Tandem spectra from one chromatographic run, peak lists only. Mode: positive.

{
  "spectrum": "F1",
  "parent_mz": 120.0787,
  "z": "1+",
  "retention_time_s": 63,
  "ms2": {"50.997": 86,"52.000": 7,"62.995": 3,"65.010": 21,"77.009": 100,"78.012": 10,"80.018": 3,"91.023": 28,"103.022": 4,"118.034": 4}
}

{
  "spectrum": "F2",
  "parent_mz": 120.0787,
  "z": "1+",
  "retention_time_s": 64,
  "ms2": {"50.999": 3,"77.008": 69,"78.012": 4,"79.023": 3,"80.019": 3,"91.022": 25,"92.029": 3,"93.026": 3,"93.039": 8,"94.010": 2,"94.039": 3,"102.015": 4,"103.022": 100,"104.025": 7}
}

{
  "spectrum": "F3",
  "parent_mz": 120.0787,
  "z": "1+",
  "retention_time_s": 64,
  "ms2": {"49.989": 4,"50.997": 69,"53.012": 3,"55.909": 4,"62.994": 4,"65.010": 39,"67.004": 4,"77.009": 100,"78.012": 4,"91.022": 22,"92.868": 3}
}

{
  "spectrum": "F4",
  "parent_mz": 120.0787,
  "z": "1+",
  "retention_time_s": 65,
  "ms2": {"65.010": 6,"77.009": 47,"80.021": 2,"91.022": 17,"92.023": 4,"93.037": 14,"95.008": 2,"102.012": 3,"103.023": 100,"104.027": 8}
}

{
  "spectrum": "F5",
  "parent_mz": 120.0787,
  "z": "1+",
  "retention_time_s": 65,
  "ms2": {"49.989": 9,"50.997": 63,"51.999": 5,"52.974": 3,"65.012": 22,"66.015": 3,"66.999": 4,"77.009": 100,"78.011": 12,"79.017": 6,"91.022": 20,"92.027": 4,"102.017": 4}
}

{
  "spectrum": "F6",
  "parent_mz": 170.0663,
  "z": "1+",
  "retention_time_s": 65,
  "ms2": {"56.992": 5,"57.016": 3,"57.045": 3,"58.036": 7,"68.022": 17,"69.030": 16,"71.008": 9,"73.009": 3,"80.962": 3,"85.008": 5,"86.029": 100,"87.030": 7,"91.022": 3,"98.016": 16,"101.000": 6,"116.021": 6,"124.029": 3,"126.009": 5,"127.008": 5,"129.037": 3,"153.025": 5,"154.028": 3}
}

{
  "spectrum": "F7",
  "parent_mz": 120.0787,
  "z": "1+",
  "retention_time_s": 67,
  "ms2": {"67.026": 6,"77.007": 12,"78.009": 14,"79.026": 12,"93.040": 61,"94.044": 3,"95.004": 14,"103.022": 100,"104.027": 8,"114.872": 5,"118.033": 6}
}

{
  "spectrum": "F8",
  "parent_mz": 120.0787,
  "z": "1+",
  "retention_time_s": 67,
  "ms2": {"50.997": 85,"52.003": 8,"53.010": 7,"55.013": 3,"65.010": 12,"67.024": 4,"74.996": 3,"77.009": 100,"78.010": 20,"91.023": 40,"92.025": 2,"94.011": 4,"101.003": 4,"103.021": 8,"118.034": 2}
}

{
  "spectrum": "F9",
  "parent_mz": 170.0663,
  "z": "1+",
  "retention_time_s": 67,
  "ms2": {"56.993": 14,"68.019": 16,"69.029": 59,"70.037": 27,"71.011": 11,"73.016": 12,"83.055": 27,"85.045": 13,"86.029": 100,"91.024": 21,"98.013": 40,"114.016": 17,"116.018": 13,"125.075": 13,"126.009": 16,"126.091": 24,"129.035": 14,"132.044": 16,"145.075": 18,"151.013": 20,"168.043": 21,"170.064": 16}
}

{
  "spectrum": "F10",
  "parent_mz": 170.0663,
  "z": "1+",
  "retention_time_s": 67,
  "ms2": {"56.022": 6,"56.994": 34,"58.037": 29,"67.024": 17,"68.022": 100,"69.024": 22,"77.010": 24,"81.040": 9,"85.006": 23,"86.030": 31,"86.043": 12,"89.012": 22,"96.014": 12,"97.007": 19,"110.975": 7,"112.999": 12,"115.018": 9,"116.026": 16,"127.017": 17,"130.027": 8,"142.026": 5,"153.028": 6}
}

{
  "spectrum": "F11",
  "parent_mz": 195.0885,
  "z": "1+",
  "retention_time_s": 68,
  "ms2": {"70.038": 4,"71.040": 5,"72.053": 6,"77.008": 7,"80.019": 9,"89.006": 7,"90.015": 6,"91.022": 13,"93.959": 7,"104.014": 4,"106.030": 8,"113.004": 5,"115.021": 100,"116.018": 5,"127.025": 7,"133.971": 8,"140.015": 33,"141.016": 10,"167.033": 17,"168.032": 12,"170.041": 5,"193.037": 4}
}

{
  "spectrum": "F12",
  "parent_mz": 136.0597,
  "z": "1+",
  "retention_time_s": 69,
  "ms2": {"55.925": 4,"70.058": 29,"91.045": 19,"96.072": 13,"109.043": 4,"109.066": 100,"110.046": 12,"119.027": 43,"120.038": 3}
}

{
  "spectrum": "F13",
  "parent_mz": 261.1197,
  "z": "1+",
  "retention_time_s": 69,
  "ms2": {"86.052": 100,"87.058": 31,"107.040": 55,"110.085": 13,"120.073": 90,"121.075": 83,"134.083": 48,"159.083": 19,"169.052": 31,"170.218": 10,"204.957": 20,"212.132": 27,"215.112": 18,"232.050": 38,"233.120": 92,"234.008": 23,"243.108": 47,"245.064": 52,"259.039": 29}
}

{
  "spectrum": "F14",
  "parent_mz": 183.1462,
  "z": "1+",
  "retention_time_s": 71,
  "ms2": {"56.055": 10,"66.031": 6,"68.046": 21,"70.061": 100,"72.079": 13,"77.039": 11,"82.065": 6,"83.068": 4,"94.060": 5,"95.054": 5,"96.082": 4,"103.048": 5,"104.042": 8,"108.079": 5,"109.083": 4,"110.091": 7,"115.047": 8,"128.059": 4,"138.122": 7,"157.071": 5,"167.068": 5,"170.067": 5}
}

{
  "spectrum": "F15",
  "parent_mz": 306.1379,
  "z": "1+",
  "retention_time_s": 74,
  "ms2": {"69.003": 100,"137.034": 44,"152.030": 23,"166.051": 10,"193.025": 11,"222.015": 47,"262.116": 51,"291.130": 46,"293.034": 12}
}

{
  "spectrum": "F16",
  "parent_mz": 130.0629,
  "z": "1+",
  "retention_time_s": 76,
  "ms2": {"72.999": 2,"77.012": 25,"102.000": 8,"103.025": 100,"105.041": 20,"116.016": 17,"118.036": 15}
}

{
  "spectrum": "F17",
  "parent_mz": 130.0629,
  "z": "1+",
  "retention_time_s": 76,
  "ms2": {"58.040": 5,"59.050": 12,"60.057": 13,"73.001": 13,"76.905": 3,"77.011": 41,"78.013": 6,"91.022": 8,"91.998": 8,"102.023": 2,"103.024": 100,"104.025": 27,"114.974": 3,"115.023": 13,"128.014": 6}
}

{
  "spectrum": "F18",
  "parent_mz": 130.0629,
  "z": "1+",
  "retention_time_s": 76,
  "ms2": {"50.999": 44,"52.001": 21,"55.909": 4,"65.011": 13,"77.011": 100,"78.014": 8,"102.020": 5,"103.029": 7,"116.016": 3,"117.024": 3,"118.032": 7}
}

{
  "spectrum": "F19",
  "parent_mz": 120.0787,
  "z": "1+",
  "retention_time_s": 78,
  "ms2": {"50.998": 5,"66.016": 4,"77.008": 12,"91.023": 8,"93.039": 27,"95.031": 3,"103.022": 100,"104.026": 10,"118.030": 8}
}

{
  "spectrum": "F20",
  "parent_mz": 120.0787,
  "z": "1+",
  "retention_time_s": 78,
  "ms2": {"49.990": 8,"50.997": 63,"52.001": 9,"56.024": 8,"62.997": 7,"65.011": 11,"66.017": 9,"67.000": 3,"77.008": 100,"78.012": 4,"91.021": 9,"93.037": 3}
}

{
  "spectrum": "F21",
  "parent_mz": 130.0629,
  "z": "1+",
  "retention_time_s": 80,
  "ms2": {"51.021": 3,"59.075": 5,"60.081": 7,"73.025": 7,"77.037": 52,"78.033": 1,"93.056": 2,"100.016": 2,"102.039": 5,"103.054": 28,"104.055": 6,"117.050": 7,"118.059": 5,"128.045": 11,"130.064": 100}
}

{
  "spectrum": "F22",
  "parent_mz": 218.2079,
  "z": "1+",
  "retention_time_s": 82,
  "ms2": {"55.027": 16,"57.043": 60,"58.042": 6,"60.052": 3,"62.029": 6,"63.987": 3,"70.036": 100,"71.040": 7,"71.058": 7,"88.047": 10,"98.060": 4,"102.062": 6,"105.037": 4,"117.033": 2,"118.038": 2,"119.047": 3,"120.046": 3,"121.047": 5,"144.040": 3,"175.023": 5,"179.206": 5,"183.814": 4}
}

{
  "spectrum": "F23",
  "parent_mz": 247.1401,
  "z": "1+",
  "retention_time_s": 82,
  "ms2": {"72.054": 25,"82.064": 8,"120.048": 100,"121.049": 22,"156.051": 2,"159.024": 7,"174.093": 20,"175.099": 7,"202.087": 14,"203.089": 2,"204.091": 3,"219.110": 60,"220.116": 22,"221.026": 3}
}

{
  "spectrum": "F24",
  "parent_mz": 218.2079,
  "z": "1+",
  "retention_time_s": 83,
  "ms2": {"57.068": 100,"58.068": 43,"68.051": 65,"70.067": 76,"71.068": 13,"88.073": 4,"92.021": 14,"92.036": 3,"119.053": 11,"144.008": 14,"190.072": 37,"202.066": 3}
}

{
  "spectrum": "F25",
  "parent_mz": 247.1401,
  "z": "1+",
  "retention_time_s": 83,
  "ms2": {"120.078": 16,"122.086": 12,"150.089": 19,"152.051": 6,"160.073": 13,"178.160": 3,"187.073": 16,"190.041": 5,"203.105": 6,"206.073": 6,"219.114": 7,"219.145": 20,"220.148": 6,"222.000": 18,"228.252": 8,"230.135": 9,"247.142": 100}
}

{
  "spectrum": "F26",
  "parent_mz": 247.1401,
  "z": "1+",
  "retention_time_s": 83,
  "ms2": {"55.051": 38,"67.052": 48,"70.953": 33,"72.080": 100,"81.068": 43,"91.058": 54,"94.061": 27,"103.049": 30,"107.050": 26,"113.030": 33,"116.060": 25,"117.052": 27,"118.057": 63,"120.078": 45,"121.091": 44,"123.090": 25,"131.056": 37,"131.069": 55,"133.070": 28,"136.075": 25,"137.064": 23,"140.011": 26}
}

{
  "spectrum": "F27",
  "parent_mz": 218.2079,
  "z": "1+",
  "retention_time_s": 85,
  "ms2": {"88.074": 6,"115.048": 5,"120.078": 4,"149.022": 3,"156.176": 15,"156.193": 7,"158.140": 9,"162.123": 2,"163.113": 4,"174.181": 3,"175.076": 5,"177.068": 3,"200.202": 9,"218.211": 100}
}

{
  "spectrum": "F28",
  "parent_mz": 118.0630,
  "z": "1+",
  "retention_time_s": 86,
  "ms2": {"51.022": 14,"52.030": 6,"58.063": 3,"63.020": 18,"65.038": 100,"66.039": 7,"77.038": 3,"89.039": 21,"90.044": 12,"91.054": 62,"92.057": 4}
}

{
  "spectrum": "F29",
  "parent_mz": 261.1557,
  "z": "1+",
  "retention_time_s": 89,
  "ms2": {"86.028": 11,"86.066": 100,"87.066": 5,"120.047": 100,"121.049": 8,"127.029": 4,"137.063": 6,"158.053": 5,"165.064": 3,"188.108": 31,"189.108": 8,"205.055": 5,"215.080": 4,"215.116": 5,"216.100": 18,"217.103": 10,"233.100": 4,"233.128": 70,"234.127": 30,"235.126": 4,"236.135": 3,"251.989": 4}
}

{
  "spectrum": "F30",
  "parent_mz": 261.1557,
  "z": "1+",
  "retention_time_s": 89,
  "ms2": {"58.038": 5,"65.009": 7,"69.041": 10,"77.011": 5,"85.007": 20,"86.066": 24,"87.028": 9,"91.024": 53,"92.026": 9,"93.039": 22,"96.003": 8,"103.023": 33,"105.036": 43,"109.053": 5,"113.003": 9,"114.057": 8,"120.047": 100,"121.053": 10,"128.025": 8,"144.052": 5,"160.076": 5,"167.034": 5}
}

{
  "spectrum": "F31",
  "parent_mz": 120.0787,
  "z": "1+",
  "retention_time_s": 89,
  "ms2": {"50.995": 17,"68.020": 14,"77.009": 37,"78.012": 11,"80.030": 5,"88.033": 6,"91.023": 25,"93.039": 59,"94.033": 13,"103.023": 100,"104.027": 17,"108.012": 7,"110.064": 11,"118.036": 9}
}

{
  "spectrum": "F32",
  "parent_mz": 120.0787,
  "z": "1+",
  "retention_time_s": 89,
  "ms2": {"50.997": 73,"51.999": 6,"53.011": 2,"61.987": 5,"65.010": 38,"77.009": 100,"78.015": 6,"80.022": 4,"90.995": 8,"91.021": 22,"102.012": 5,"103.018": 3,"104.026": 4,"105.017": 4}
}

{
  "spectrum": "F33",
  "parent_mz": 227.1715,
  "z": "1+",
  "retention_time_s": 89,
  "ms2": {"86.066": 100,"95.045": 13,"95.077": 19,"110.030": 29,"154.119": 30,"156.047": 36,"182.123": 55,"184.059": 25,"199.151": 11,"200.146": 22,"201.030": 43}
}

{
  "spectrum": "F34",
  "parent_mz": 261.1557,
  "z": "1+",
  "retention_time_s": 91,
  "ms2": {"86.028": 27,"86.067": 87,"120.047": 100,"131.029": 52,"144.050": 26,"148.040": 9,"157.070": 15,"216.100": 59,"217.993": 10,"233.130": 80,"234.125": 18,"248.090": 6}
}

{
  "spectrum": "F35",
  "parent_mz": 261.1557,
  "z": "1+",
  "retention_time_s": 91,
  "ms2": {"60.052": 13,"72.013": 6,"86.026": 2,"86.066": 84,"87.069": 17,"110.026": 10,"116.079": 11,"120.047": 100,"122.071": 7,"145.063": 8,"147.044": 4,"152.021": 5,"170.031": 18,"170.068": 7,"188.108": 17,"189.111": 17,"194.080": 11,"201.162": 3,"217.102": 6,"221.059": 5,"233.126": 4,"244.189": 4}
}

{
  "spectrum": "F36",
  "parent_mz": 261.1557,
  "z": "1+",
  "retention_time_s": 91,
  "ms2": {"56.940": 24,"57.006": 34,"59.045": 12,"69.042": 12,"77.006": 12,"81.040": 18,"86.027": 39,"87.046": 29,"91.023": 16,"95.027": 33,"103.020": 56,"105.036": 27,"113.006": 11,"117.040": 52,"120.048": 100,"147.081": 13,"167.021": 15,"169.037": 37,"208.055": 13,"219.024": 12,"219.064": 24,"230.034": 23}
}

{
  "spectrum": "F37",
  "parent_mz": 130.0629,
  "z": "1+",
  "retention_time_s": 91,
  "ms2": {"60.053": 59,"72.050": 19,"74.006": 46,"74.996": 25,"77.009": 64,"78.002": 11,"86.069": 18,"88.041": 32,"90.872": 18,"91.021": 31,"102.002": 39,"103.021": 100,"104.027": 19,"105.004": 34,"105.035": 9,"116.013": 14,"117.035": 16,"128.015": 45}
}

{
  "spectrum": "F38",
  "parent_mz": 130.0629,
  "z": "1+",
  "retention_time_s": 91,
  "ms2": {"58.039": 56,"59.045": 38,"60.052": 21,"75.964": 5,"77.010": 56,"91.020": 3,"101.006": 9,"102.015": 6,"103.022": 100,"104.027": 12,"105.038": 4,"117.023": 31,"128.012": 8}
}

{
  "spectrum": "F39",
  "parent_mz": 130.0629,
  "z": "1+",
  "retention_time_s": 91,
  "ms2": {"50.998": 55,"55.908": 2,"57.991": 2,"58.040": 21,"59.047": 9,"77.009": 100,"78.013": 6,"88.043": 6,"90.013": 4,"102.012": 3,"103.021": 16,"115.022": 2,"117.029": 5,"128.014": 5}
}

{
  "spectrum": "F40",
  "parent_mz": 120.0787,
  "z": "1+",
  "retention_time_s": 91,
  "ms2": {"50.996": 10,"55.026": 2,"65.012": 6,"67.001": 3,"77.009": 44,"78.011": 9,"79.025": 7,"80.021": 16,"81.026": 2,"91.023": 18,"92.023": 3,"93.024": 6,"93.039": 13,"94.009": 3,"94.035": 13,"100.901": 2,"103.022": 100,"104.025": 16,"105.039": 2,"118.031": 7}
}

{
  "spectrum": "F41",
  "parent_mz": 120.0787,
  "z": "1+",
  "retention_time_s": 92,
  "ms2": {"54.990": 12,"66.012": 17,"67.025": 18,"68.022": 11,"70.034": 14,"77.007": 15,"80.018": 3,"81.039": 6,"91.023": 6,"93.039": 77,"94.039": 34,"103.021": 100,"104.934": 8,"105.037": 13}
}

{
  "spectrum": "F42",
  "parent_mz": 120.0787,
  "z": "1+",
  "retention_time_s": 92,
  "ms2": {"54.010": 10,"54.991": 8,"55.026": 16,"58.968": 2,"64.898": 7,"65.008": 8,"77.009": 80,"79.025": 3,"80.022": 6,"81.039": 17,"91.023": 21,"93.038": 25,"94.006": 8,"94.034": 16,"95.038": 7,"103.022": 100,"104.024": 15,"105.038": 7,"107.021": 3,"107.043": 2}
}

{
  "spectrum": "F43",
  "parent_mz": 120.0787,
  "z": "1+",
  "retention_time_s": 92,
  "ms2": {"50.997": 87,"53.012": 22,"62.993": 14,"65.011": 32,"67.001": 7,"67.024": 12,"68.020": 4,"73.987": 5,"77.010": 100,"78.002": 8,"78.012": 15,"79.023": 9,"80.021": 14,"81.018": 10,"91.023": 18,"94.007": 9,"94.034": 16}
}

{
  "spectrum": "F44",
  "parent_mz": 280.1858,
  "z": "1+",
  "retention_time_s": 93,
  "ms2": {"84.050": 60,"95.054": 37,"96.046": 14,"108.048": 22,"126.060": 39,"152.036": 100,"153.056": 18,"153.104": 15,"155.069": 37,"168.064": 35,"169.068": 21,"195.054": 14,"209.077": 18,"231.075": 16,"233.118": 30,"235.132": 15,"237.110": 16,"237.147": 21,"238.069": 16,"246.192": 21,"262.142": 93,"263.144": 31}
}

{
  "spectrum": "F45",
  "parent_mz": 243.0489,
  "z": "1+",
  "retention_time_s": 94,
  "ms2": {"60.081": 7,"74.056": 4,"108.042": 2,"120.076": 2,"130.063": 5,"136.094": 4,"143.116": 3,"147.094": 2,"156.121": 3,"159.040": 5,"172.084": 3,"175.080": 4,"192.024": 2,"200.144": 5,"203.094": 1,"217.123": 4,"243.050": 100}
}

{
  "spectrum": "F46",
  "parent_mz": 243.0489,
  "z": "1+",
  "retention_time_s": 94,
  "ms2": {"62.926": 10,"70.062": 100,"71.082": 16,"86.094": 36,"88.075": 12,"105.069": 57,"112.072": 18,"120.078": 36,"121.080": 22,"123.042": 20,"124.080": 13,"154.069": 22,"172.112": 12,"173.095": 13,"174.179": 19,"198.061": 20,"200.085": 22,"200.109": 12,"217.126": 13,"226.130": 16,"227.123": 12,"243.046": 35}
}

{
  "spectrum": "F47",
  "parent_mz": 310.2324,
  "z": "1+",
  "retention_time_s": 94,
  "ms2": {"55.053": 4,"69.067": 4,"77.035": 8,"80.045": 13,"91.050": 7,"118.063": 4,"120.082": 8,"125.096": 7,"161.101": 5,"166.080": 6,"180.143": 6,"195.146": 4,"211.008": 5,"244.138": 3,"264.081": 5,"265.076": 3,"266.209": 4,"283.056": 6,"292.226": 62,"293.226": 5,"295.129": 4,"310.231": 100}
}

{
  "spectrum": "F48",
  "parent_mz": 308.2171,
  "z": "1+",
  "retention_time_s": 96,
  "ms2": {"132.100": 5,"136.075": 7,"137.035": 4,"137.089": 3,"145.044": 5,"175.138": 2,"191.078": 1,"205.049": 3,"231.165": 2,"265.146": 1,"281.157": 1,"291.081": 3,"292.227": 3,"308.220": 100}
}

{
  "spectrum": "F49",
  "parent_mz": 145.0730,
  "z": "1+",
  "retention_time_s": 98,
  "ms2": {"60.077": 5,"65.037": 3,"77.042": 5,"89.058": 1,"105.066": 2,"119.079": 6,"120.043": 3,"128.050": 7,"129.068": 2,"131.075": 4,"133.078": 2,"133.094": 2,"145.074": 100}
}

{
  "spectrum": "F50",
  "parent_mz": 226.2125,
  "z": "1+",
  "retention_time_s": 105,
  "ms2": {"81.016": 1,"86.057": 6,"86.096": 1,"90.977": 2,"97.062": 4,"100.079": 4,"111.083": 4,"124.073": 2,"159.075": 1,"162.069": 2,"179.120": 2,"181.083": 1,"199.138": 3,"200.102": 3,"202.115": 1,"211.086": 1,"226.215": 100}
}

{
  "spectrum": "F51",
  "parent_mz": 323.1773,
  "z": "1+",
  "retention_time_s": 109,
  "ms2": {"67.055": 15,"81.031": 21,"85.085": 21,"139.068": 6,"154.009": 34,"195.066": 10,"217.075": 3,"218.111": 14,"224.021": 14,"224.086": 10,"267.091": 20,"280.137": 2,"293.133": 3,"294.108": 6,"309.135": 14,"323.181": 100}
}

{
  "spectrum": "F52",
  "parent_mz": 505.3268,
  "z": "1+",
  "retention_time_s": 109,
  "ms2": {"140.071": 3,"160.038": 2,"213.103": 1,"268.114": 1,"310.193": 3,"382.129": 1,"396.190": 2,"396.958": 1,"438.058": 2,"461.307": 1,"464.068": 1,"488.209": 2,"505.334": 100}
}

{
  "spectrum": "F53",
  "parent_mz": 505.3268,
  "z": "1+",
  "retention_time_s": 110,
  "ms2": {"52.002": 100,"57.067": 35,"103.039": 28,"112.955": 62,"112.991": 36,"123.116": 24,"140.139": 28,"147.087": 26,"195.081": 25,"213.002": 36,"227.047": 39,"236.049": 35,"238.013": 48,"243.081": 24,"274.135": 23,"295.133": 32,"320.211": 23,"342.112": 40,"347.144": 40,"358.211": 22,"392.171": 24,"463.233": 25}
}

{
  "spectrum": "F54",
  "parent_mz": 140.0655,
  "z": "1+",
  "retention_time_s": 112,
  "ms2": {"51.023": 49,"53.035": 91,"53.063": 3,"55.015": 31,"55.935": 29,"58.932": 48,"61.008": 100,"65.035": 59,"70.938": 66,"72.938": 40,"77.039": 85,"87.021": 28,"102.040": 12,"114.044": 42,"115.054": 30}
}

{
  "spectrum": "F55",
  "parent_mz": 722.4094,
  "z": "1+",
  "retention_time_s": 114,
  "ms2": {"164.005": 13,"193.091": 7,"351.157": 4,"360.026": 12,"475.171": 2,"478.274": 8,"597.186": 4,"616.169": 7,"654.057": 5,"722.418": 100}
}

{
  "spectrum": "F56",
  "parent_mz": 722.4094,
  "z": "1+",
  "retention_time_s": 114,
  "ms2": {"129.989": 5,"133.081": 20,"140.065": 26,"155.093": 16,"164.003": 8,"312.254": 8,"331.178": 7,"342.209": 5,"355.940": 9,"375.205": 7,"416.143": 17,"445.158": 17,"522.105": 7,"524.127": 14,"533.183": 31,"595.245": 15,"609.330": 6,"640.364": 5,"676.357": 14,"678.309": 20,"705.353": 8,"722.414": 100}
}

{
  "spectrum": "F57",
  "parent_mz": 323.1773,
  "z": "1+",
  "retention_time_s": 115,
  "ms2": {"122.099": 32,"132.984": 55,"170.026": 18,"195.073": 100,"196.130": 17,"209.078": 84,"211.998": 36,"305.115": 26,"305.261": 34,"306.210": 37,"308.192": 23,"309.121": 12}
}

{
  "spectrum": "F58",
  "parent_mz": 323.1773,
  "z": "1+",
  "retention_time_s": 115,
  "ms2": {"62.979": 52,"67.054": 25,"105.067": 24,"161.098": 59,"165.031": 38,"178.045": 18,"190.042": 12,"195.064": 96,"195.148": 22,"196.067": 40,"197.046": 16,"198.056": 69,"209.071": 33,"267.134": 69,"278.172": 49,"288.246": 52,"294.174": 45,"296.986": 33,"306.125": 32,"306.258": 21,"308.157": 30,"323.179": 100}
}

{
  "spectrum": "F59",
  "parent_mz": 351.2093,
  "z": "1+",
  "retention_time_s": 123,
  "ms2": {"69.086": 44,"84.063": 14,"112.106": 53,"120.099": 79,"121.092": 58,"131.069": 91,"137.136": 67,"152.092": 57,"163.171": 34,"187.135": 18,"219.191": 47,"237.124": 100,"250.113": 24,"266.116": 75,"293.172": 10,"294.073": 49,"334.259": 50,"335.197": 52,"349.268": 26}
}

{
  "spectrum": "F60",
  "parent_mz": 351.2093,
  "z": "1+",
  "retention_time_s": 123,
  "ms2": {"53.055": 41,"54.047": 37,"67.076": 80,"69.087": 68,"81.089": 48,"137.090": 55,"147.019": 17,"147.100": 19,"151.077": 43,"155.180": 54,"163.083": 16,"187.125": 10,"219.194": 100,"235.079": 18}
}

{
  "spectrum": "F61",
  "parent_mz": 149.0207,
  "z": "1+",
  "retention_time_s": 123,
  "ms2": {"65.052": 46,"79.073": 9,"80.079": 27,"91.073": 20,"93.051": 37,"95.069": 14,"95.102": 49,"107.068": 100,"109.123": 28,"121.048": 84,"121.089": 7,"123.096": 33}
}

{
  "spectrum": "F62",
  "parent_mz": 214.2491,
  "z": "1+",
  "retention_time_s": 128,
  "ms2": {"57.068": 3,"130.060": 5,"133.067": 6,"155.085": 4,"163.070": 1,"171.113": 1,"173.092": 4,"175.109": 7,"187.071": 5,"198.091": 1,"214.253": 100}
}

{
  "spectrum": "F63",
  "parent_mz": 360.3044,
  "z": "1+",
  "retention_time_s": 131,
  "ms2": {"89.065": 3,"160.032": 16,"203.102": 28,"256.263": 20,"260.996": 7,"317.161": 31,"328.160": 26,"345.062": 25,"347.217": 20,"360.306": 100}
}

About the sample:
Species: Antarctic bacteria
Instrument: Agilent QTOF
Treatment: untreated control
Medium: YEME
Dataset: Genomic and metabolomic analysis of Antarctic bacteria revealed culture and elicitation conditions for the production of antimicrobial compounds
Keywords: Metabolome, Antarctic, Bacteria
